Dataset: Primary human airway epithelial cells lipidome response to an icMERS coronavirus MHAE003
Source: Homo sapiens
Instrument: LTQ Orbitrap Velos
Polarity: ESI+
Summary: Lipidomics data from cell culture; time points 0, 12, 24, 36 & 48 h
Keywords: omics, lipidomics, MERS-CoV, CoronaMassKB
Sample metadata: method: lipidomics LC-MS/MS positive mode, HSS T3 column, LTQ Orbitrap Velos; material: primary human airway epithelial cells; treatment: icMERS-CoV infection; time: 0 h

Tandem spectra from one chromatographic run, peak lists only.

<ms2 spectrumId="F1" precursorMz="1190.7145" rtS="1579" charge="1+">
<x>877.5574 1145.7660 593.4066 741.4929 309.1777 609.4241 457.2041 325.1487 327.1452 1144.6338 537.3615</x>
<intensity>100 58 25 16 15 11 8 5 4 4 3</intensity>
</ms2>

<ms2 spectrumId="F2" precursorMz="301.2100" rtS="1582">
<x>283.2546 245.2406 217.1551 271.3268 203.2035 205.1873 149.1434 244.2780 284.2952 231.2170 241.1796 161.1591 255.2876 175.1391 215.1447 191.1953 177.2132 259.1375</x>
<intensity>100 34 25 25 23 19 16 15 15 15 12 12 11 11 11 9 9 8</intensity>
</ms2>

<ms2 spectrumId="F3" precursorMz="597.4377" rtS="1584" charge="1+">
<x>580.5123 579.5695</x>
<intensity>100 11</intensity>
</ms2>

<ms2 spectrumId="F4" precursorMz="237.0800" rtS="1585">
<x>195.0491 219.2445 140.1477 180.2183</x>
<intensity>100 10 5 4</intensity>
</ms2>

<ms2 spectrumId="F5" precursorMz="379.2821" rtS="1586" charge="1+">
<x>361.3542 323.3607 319.2501 362.1971 321.3900 123.1225 337.3181 137.1137 207.1856 322.3995 305.3667 221.2727 249.2784 253.2973 211.2262 235.2578</x>
<intensity>100 22 11 7 7 5 5 5 5 4 4 4 3 3 3 3</intensity>
</ms2>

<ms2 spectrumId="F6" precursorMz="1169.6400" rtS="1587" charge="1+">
<x>891.7539 1151.9779</x>
<intensity>100 97</intensity>
</ms2>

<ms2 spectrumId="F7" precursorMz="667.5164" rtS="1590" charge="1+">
<x>580.4111 496.3533 543.4002 524.3477 376.2616 440.2908 184.0739 470.8487 146.9795 359.1620</x>
<intensity>100 80 17 16 11 8 7 4 4 3</intensity>
</ms2>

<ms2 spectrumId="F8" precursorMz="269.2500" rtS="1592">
<x>251.1937 233.1896 252.1688 209.2115 211.2160 227.2827 123.1322 149.1649 185.2213 151.1136 210.1781 109.1454 241.1398 137.1749 111.1420 225.2536 181.1690 223.2334</x>
<intensity>100 26 12 10 10 9 7 7 7 6 5 5 4 4 4 4 3 3</intensity>
</ms2>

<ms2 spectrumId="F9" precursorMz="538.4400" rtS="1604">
<x>538.4435 426.3186 491.4426 301.0586 417.3693 299.0617 314.1935 520.4335 149.0447 417.0343 351.3228 283.0480 379.3176 377.3382 281.0511 300.0617 408.3080 346.9735</x>
<intensity>100 13 12 4 4 4 3 3 3 2 2 2 2 2 1 1 1 1</intensity>
</ms2>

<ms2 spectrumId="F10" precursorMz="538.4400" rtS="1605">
<x>521.2955 426.3860 491.5624 505.2135 520.4540 417.4222 283.1033 281.0927 493.4691 351.4100 314.1985 522.1008 427.3579 480.4833 478.3435 282.0898 408.5023 475.5162</x>
<intensity>100 73 42 28 28 12 10 8 7 6 6 5 5 5 4 4 3 3</intensity>
</ms2>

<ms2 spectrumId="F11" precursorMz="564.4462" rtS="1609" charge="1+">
<x>548.4882 310.2814 547.5355 309.2945 549.1921</x>
<intensity>100 14 14 9 3</intensity>
</ms2>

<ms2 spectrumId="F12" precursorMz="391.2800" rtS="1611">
<x>373.3972 149.0376 279.1735 251.1420 113.1000 333.3537 261.2219 167.0755 335.3138 71.0848 355.3243 195.1984 331.3386 137.0874 233.2781 307.3318 359.3280 123.1070</x>
<intensity>100 81 75 27 23 20 18 16 14 12 10 9 7 7 7 7 7 7</intensity>
</ms2>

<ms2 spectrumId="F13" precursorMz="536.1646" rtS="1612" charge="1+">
<x>299.0617 281.0511 149.0449 415.0363 344.9763 167.0554 359.0285 223.0634 221.0843 341.0179 239.0950 225.0424</x>
<intensity>100 52 48 43 22 18 16 9 9 8 6 3</intensity>
</ms2>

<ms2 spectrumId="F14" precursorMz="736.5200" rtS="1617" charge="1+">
<x>227.1754 719.5900 171.1019 718.5135 487.4475 431.3903 227.9306</x>
<intensity>100 65 46 7 4 4 3</intensity>
</ms2>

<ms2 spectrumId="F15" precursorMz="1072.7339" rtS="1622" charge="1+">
<x>227.1952 1055.8492 359.2695 331.1568 271.3095 459.3510 1054.8563 988.2223 1057.5428 243.1819 337.4027 531.4147 375.3238 441.3825 829.9047 573.6084 767.6416 999.0710</x>
<intensity>100 48 11 8 7 7 6 6 6 5 5 5 5 5 5 5 4 4</intensity>
</ms2>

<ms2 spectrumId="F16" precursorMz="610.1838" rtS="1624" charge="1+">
<x>355.0695 285.0093 221.0840 299.0614 149.0447 239.0946 281.0509 400.9841 418.9946 310.2815 415.0362 167.0553 309.2784 344.9760 225.0427</x>
<intensity>100 42 29 26 21 20 16 12 11 11 9 9 7 7 4</intensity>
</ms2>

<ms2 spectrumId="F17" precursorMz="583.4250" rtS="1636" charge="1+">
<x>565.5470 311.2638 566.4738 564.9243 527.3923 525.3446 520.5187 519.4680 523.5424 537.5688 498.4761 538.6066 548.5466 526.5118 574.4191 312.3035 215.1102 507.5650</x>
<intensity>100 96 79 62 42 36 31 31 28 25 24 19 18 17 15 15 14 12</intensity>
</ms2>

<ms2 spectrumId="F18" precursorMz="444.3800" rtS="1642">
<x>426.3691 311.3288 427.3436 399.3284 381.2979 386.3365 363.3403 325.3737 398.4088 384.3313 409.3273 388.3774 372.3957 412.3102 318.3547 332.2109 321.3674 380.4593</x>
<intensity>100 72 49 46 20 16 13 12 10 10 9 8 8 7 7 6 6 6</intensity>
</ms2>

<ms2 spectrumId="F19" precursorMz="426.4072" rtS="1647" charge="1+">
<x>408.4489 409.3981 366.3740 370.4282 368.3997 99.1323 363.4371 380.4250 369.4256 352.3794 407.6965 324.3771 338.3768 367.2127 353.3901 321.3510 371.3361 365.3562</x>
<intensity>100 91 23 23 15 15 15 11 10 8 8 7 5 5 4 4 4 4</intensity>
</ms2>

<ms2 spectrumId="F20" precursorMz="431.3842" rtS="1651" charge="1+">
<x>244.0887 173.1181 228.2093 209.1404 413.3438 163.0989 191.1183 226.1705 311.3175 272.2070 131.0429 149.0973 198.1693 386.3156 95.0831 245.0975 343.1129 385.4758</x>
<intensity>100 24 16 12 11 9 7 6 6 5 5 4 4 4 4 4 4 3</intensity>
</ms2>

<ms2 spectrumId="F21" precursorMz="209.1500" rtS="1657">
<x>191.1490 173.1358 149.0716 163.1804 95.1120 192.1214 81.1176 147.1494 166.1621 167.1163 125.0834 153.1292 111.0612 181.1991 127.1445</x>
<intensity>100 71 19 15 10 10 7 6 6 5 4 4 4 4 3</intensity>
</ms2>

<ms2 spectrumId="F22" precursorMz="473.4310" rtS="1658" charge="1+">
<x>455.4183 417.2709 456.4512 413.4267 473.4381 244.1185 173.0611 410.4453 228.2390 415.4353 428.4324 123.0697 431.3607 347.3659 286.3513 452.7188 333.3980 371.3752</x>
<intensity>100 55 36 35 31 30 15 14 12 12 12 9 9 8 7 7 6 6</intensity>
</ms2>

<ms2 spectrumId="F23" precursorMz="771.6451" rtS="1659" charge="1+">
<x>753.5984 754.6343 489.3776 487.3572 699.3472 735.5974 673.6774 630.6958 184.0850 659.7488 385.3350 713.6877 467.3879 728.7305 711.6301 733.6464 708.8662 697.9188</x>
<intensity>100 42 34 24 23 21 21 21 19 19 19 18 16 16 14 13 12 12</intensity>
</ms2>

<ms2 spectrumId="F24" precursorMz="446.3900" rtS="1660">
<x>430.1449 428.4325 429.3539 390.3096 373.3299 401.4049 410.3907 245.2319 383.3792 388.4498 346.3103 427.5207 345.3968 411.4483 244.3091 414.5011 312.3057 316.3119</x>
<intensity>100 85 69 22 16 15 11 9 9 8 8 8 7 7 7 6 5 5</intensity>
</ms2>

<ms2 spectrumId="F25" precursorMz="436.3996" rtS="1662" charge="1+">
<x>149.0803 109.1013 167.0909 361.2661 116.9920 131.0698 97.1006 251.0439 189.0222 151.1495 112.1518 158.8148 96.9898</x>
<intensity>100 89 71 70 61 58 55 53 45 43 43 39 39</intensity>
</ms2>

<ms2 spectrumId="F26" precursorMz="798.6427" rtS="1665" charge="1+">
<x>780.7607 739.6445 781.7512 657.6898 738.6216 735.3416 323.3915 613.6929 762.4653 724.6700 740.9111 409.3818 184.1490 777.2003 309.3188 766.7146 610.4575 612.2142</x>
<intensity>100 58 46 29 28 25 24 21 16 14 14 11 11 11 11 10 10 10</intensity>
</ms2>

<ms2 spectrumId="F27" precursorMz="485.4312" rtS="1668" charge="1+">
<x>467.4492 244.1158 100.0833 298.2711 468.4093 228.2380 449.3969 173.0908 429.4092 226.2552 440.4894 466.5435 425.3595 198.2043 209.1466 163.1515 326.3547 447.3854</x>
<intensity>100 82 61 48 37 28 27 26 20 19 18 17 17 16 15 14 14 14</intensity>
</ms2>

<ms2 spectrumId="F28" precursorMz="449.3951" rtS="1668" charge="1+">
<x>295.3186 449.3967 294.3151 337.2707 351.3221 109.1010</x>
<intensity>100 43 28 9 4 3</intensity>
</ms2>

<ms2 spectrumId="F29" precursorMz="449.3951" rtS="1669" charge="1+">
<x>431.5074 337.3349 413.4312 391.4400 351.3541 393.2817 389.4380 403.4257 225.2483 430.8522 239.2559 333.4135 433.2965 386.4427 404.3818</x>
<intensity>100 58 19 15 14 12 12 7 7 7 6 5 5 4 4</intensity>
</ms2>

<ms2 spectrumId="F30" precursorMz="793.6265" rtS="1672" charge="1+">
<x>775.6830 776.5536 735.7853 735.0092 608.6125 733.5811 721.9821 403.2293 715.0491 708.9575 691.6185 732.5018 750.0577 757.6421 731.4333 719.6423 511.3454 750.9287</x>
<intensity>100 28 26 25 23 22 20 19 12 12 12 12 11 11 10 10 9 9</intensity>
</ms2>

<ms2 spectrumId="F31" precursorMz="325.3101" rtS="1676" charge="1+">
<x>109.1011 123.1167 325.3057 95.0855 97.1011 121.1011 137.1324 129.0908 111.1168 135.1167 149.1323 111.0804 157.1219 107.0855 99.0804 163.1478 282.3151 151.1481</x>
<intensity>100 91 89 85 56 42 41 38 33 29 28 27 25 23 21 21 20 18</intensity>
</ms2>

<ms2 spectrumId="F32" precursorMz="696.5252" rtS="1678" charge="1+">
<x>227.1400 171.0604 679.6249 678.6500 413.4133 611.3212 638.5267 227.7967 636.5435 414.3725 238.2169 633.5005 595.5383 511.4042 651.7718 661.6281 598.3765 359.2309</x>
<intensity>100 45 20 12 9 8 7 6 6 5 5 5 5 4 4 4 3 3</intensity>
</ms2>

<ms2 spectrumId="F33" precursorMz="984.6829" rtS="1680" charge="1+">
<x>227.1936 967.8309 199.1680 227.8361 966.9816 331.3058 503.4459 271.2040 337.3493 459.4872</x>
<intensity>100 34 21 9 6 5 4 4 4 3</intensity>
</ms2>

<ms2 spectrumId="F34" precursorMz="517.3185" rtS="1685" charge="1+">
<x>499.3894 311.3631 391.3007 459.4944 377.2221 457.4662 461.3883 251.0157 500.4221 443.4561 485.4456 481.5771 472.5171 471.4188 447.2841 460.3808 250.1091 433.3074</x>
<intensity>100 30 25 19 13 12 12 10 9 9 8 8 7 6 6 6 6 5</intensity>
</ms2>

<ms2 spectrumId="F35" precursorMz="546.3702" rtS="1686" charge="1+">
<x>529.4508 528.5447 459.3498 501.4068 527.6381 487.4199 403.3645 488.4245 537.5240 461.4643 509.5854 483.2914 441.5318 486.4237 511.4930 429.4277 431.5014 233.2104</x>
<intensity>100 43 43 16 16 13 9 8 8 8 6 5 5 4 4 4 4 4</intensity>
</ms2>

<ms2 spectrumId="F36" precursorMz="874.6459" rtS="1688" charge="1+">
<x>857.7260 311.2548 689.7206 443.4126 856.6064 311.9142 355.3092</x>
<intensity>100 71 13 6 6 5 3</intensity>
</ms2>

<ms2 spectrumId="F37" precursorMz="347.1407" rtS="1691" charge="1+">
<x>291.0779 347.1404</x>
<intensity>100 75</intensity>
</ms2>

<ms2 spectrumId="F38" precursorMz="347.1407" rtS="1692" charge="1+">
<x>291.1019 329.3318 207.2359 289.3155 165.0344 123.0794 206.2032 291.8765</x>
<intensity>100 21 6 4 4 4 4 3</intensity>
</ms2>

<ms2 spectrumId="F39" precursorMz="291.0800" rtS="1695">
<x>273.2077 207.1039 274.1244 193.1642 165.2157 263.1990 123.1380 233.2292 151.1597 179.1692 109.0310 137.0452 221.1696 206.2178 175.0909 231.1995 235.2610 95.0744</x>
<intensity>100 20 19 16 16 15 13 12 12 10 9 9 9 8 8 8 8 8</intensity>
</ms2>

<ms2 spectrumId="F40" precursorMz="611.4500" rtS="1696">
<x>356.0700 355.0697 309.2787 221.0841 213.1483 239.0948 199.1328 299.0617 285.0093 300.0625 222.0847 286.0093 149.0450 416.0370 282.0509 401.9856 281.0507 240.0957</x>
<intensity>100 65 34 23 16 12 12 11 11 10 10 10 9 9 6 6 6 6</intensity>
</ms2>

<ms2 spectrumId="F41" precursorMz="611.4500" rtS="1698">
<x>594.5340 356.1014 355.1106 595.5995 586.9284 593.3728 357.0346 578.2143 309.2939 579.3925 376.4288 570.8445</x>
<intensity>100 46 33 9 8 7 7 4 4 4 4 3</intensity>
</ms2>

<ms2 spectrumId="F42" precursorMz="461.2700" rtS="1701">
<x>405.2087 404.2059 349.1461 348.1439 109.1010 293.0847</x>
<intensity>100 29 29 18 4 3</intensity>
</ms2>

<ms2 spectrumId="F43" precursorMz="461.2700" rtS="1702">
<x>405.2721 404.2741 443.4338 403.3430 444.3434</x>
<intensity>100 30 18 5 5</intensity>
</ms2>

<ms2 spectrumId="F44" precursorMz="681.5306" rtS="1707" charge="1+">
<x>594.4257 510.3690 376.2597 133.0857 681.5306 309.2777 375.2515 310.2817 468.2821 227.1988 184.0729</x>
<intensity>100 64 13 13 4 4 4 4 3 3 3</intensity>
</ms2>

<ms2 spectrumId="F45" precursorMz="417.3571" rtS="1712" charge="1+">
<x>167.0833 361.2582 399.4176 149.0569 131.0640 381.4609 307.3424 269.2935 119.0455 129.0124 359.4053 398.4599 289.3432 167.8371</x>
<intensity>100 82 31 20 15 14 10 7 7 5 4 4 4 3</intensity>
</ms2>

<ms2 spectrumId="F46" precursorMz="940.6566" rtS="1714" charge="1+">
<x>227.1903 199.1550 923.7740 566.2480 923.1072 331.3357 459.4311 922.3235 359.3596 531.5188</x>
<intensity>100 40 22 17 6 4 4 3 3 3</intensity>
</ms2>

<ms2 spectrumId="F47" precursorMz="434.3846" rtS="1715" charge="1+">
<x>417.4058 416.4553 378.2739 322.7894 377.3086 389.2975 388.4347 415.6804 151.1586 192.2071 234.2574</x>
<intensity>100 35 9 8 6 5 4 3 3 3 3</intensity>
</ms2>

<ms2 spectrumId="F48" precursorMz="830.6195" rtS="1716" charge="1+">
<x>813.6821 311.3001 812.7153 443.3904 814.5028</x>
<intensity>100 70 10 6 5</intensity>
</ms2>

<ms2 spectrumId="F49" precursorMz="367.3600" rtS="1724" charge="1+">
<x>349.3722 331.4046 165.1775 151.1333 123.1300 109.1151 207.2356 193.2245 323.3623 137.1446 233.2462 307.3649 225.2295 191.1762 179.1812 95.0726 111.1089 205.1713</x>
<intensity>100 29 17 15 14 13 11 9 8 8 8 7 7 7 7 7 6 5</intensity>
</ms2>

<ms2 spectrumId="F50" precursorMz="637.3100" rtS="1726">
<x>629.0175 393.1081 581.2885 619.5519 502.8652 525.1100 337.0126 469.1764 413.0592 377.8221 496.5866 585.0796 620.5388 341.4031 385.4023 577.4776 607.0267 552.1648</x>
<intensity>100 31 25 17 13 11 10 8 5 5 5 4 4 4 4 4 4 3</intensity>
</ms2>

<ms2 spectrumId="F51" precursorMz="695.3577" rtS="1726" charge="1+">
<x>102.1277 555.3222 537.3116 499.2598 639.3799 481.2503 593.3744 611.3867 583.3144 510.3691</x>
<intensity>100 13 11 9 8 7 6 5 3 3</intensity>
</ms2>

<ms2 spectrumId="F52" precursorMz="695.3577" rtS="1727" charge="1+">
<x>639.4868 593.4734 594.5325 677.5893 595.5590 537.3899 635.5860 597.7278 611.5382 676.6631 637.5835 621.4854 678.4183 610.5206 596.6411 571.6407 640.4126 634.7619</x>
<intensity>100 66 48 47 30 24 18 17 12 11 11 10 10 10 10 7 7 6</intensity>
</ms2>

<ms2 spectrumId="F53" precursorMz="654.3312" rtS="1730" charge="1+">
<x>227.2004 171.1377 654.3389 228.2038 172.1411 637.3043 311.2949 133.0855 229.2045 173.1433 297.2792 598.2814 645.8724 140.1439 212.1956 301.9444 106.9272 434.4493</x>
<intensity>100 100 81 63 55 50 14 13 10 10 9 7 5 5 5 5 5 4</intensity>
</ms2>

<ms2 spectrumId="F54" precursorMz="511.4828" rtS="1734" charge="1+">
<x>493.4020 511.4828 494.4772 453.3599 451.4090 455.4000 385.2549 427.3397 503.0037 479.4990 475.4849 467.5258 426.2282 466.4367 447.4931 465.5422 439.3857 483.4635</x>
<intensity>100 86 54 37 36 31 28 26 21 18 16 15 15 13 13 13 11 10</intensity>
</ms2>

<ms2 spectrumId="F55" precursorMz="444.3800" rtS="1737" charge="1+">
<x>426.4454 388.2703 427.4081 386.3866 318.2394 354.3615 399.3285 387.4169 381.2026 223.2162 409.4187 188.1756 359.2374 356.4403 398.3898 384.3823 224.1486 425.4177</x>
<intensity>100 50 28 27 19 16 13 10 10 9 8 7 7 6 6 6 6 5</intensity>
</ms2>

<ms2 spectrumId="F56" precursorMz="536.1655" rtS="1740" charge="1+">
<x>299.0615 149.0447 281.0509 344.9759 167.0553 415.0360 359.0284 221.0842 223.0631 239.0949 225.0425 341.0179 326.9655</x>
<intensity>100 56 50 32 22 17 13 10 8 7 6 6 3</intensity>
</ms2>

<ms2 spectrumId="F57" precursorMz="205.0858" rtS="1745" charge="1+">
<x>149.0207 135.1287 163.1477 187.1959 164.1649 121.1250 177.1350 123.1181 107.0581 161.1499 159.8615 190.0839</x>
<intensity>100 76 56 42 22 21 11 8 8 5 4 3</intensity>
</ms2>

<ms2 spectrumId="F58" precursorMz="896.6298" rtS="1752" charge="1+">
<x>227.1746 199.0978 879.7250 878.8416 459.4377 487.3958 503.3676</x>
<intensity>100 53 32 4 4 4 3</intensity>
</ms2>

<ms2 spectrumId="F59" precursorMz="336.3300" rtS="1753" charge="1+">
<x>318.3219 319.2866 301.3555 166.1928 83.0646 180.1814 206.1127 111.1339 178.2190 192.1820 248.2434 222.2663 234.2542 208.2543 147.1085 266.2192 276.2387 191.1580</x>
<intensity>100 89 30 27 23 23 22 18 18 14 14 14 13 12 9 9 9 9</intensity>
</ms2>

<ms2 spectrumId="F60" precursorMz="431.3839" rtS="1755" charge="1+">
<x>244.1170 228.1772 173.1223 227.1613 413.3053 209.1377 163.1447 198.1700 181.1376 226.1617 193.0430 175.1115 272.1900 211.1602 320.9355 191.1693 149.1037 386.2745</x>
<intensity>100 53 19 15 15 14 11 10 10 7 7 6 5 5 5 5 4 4</intensity>
</ms2>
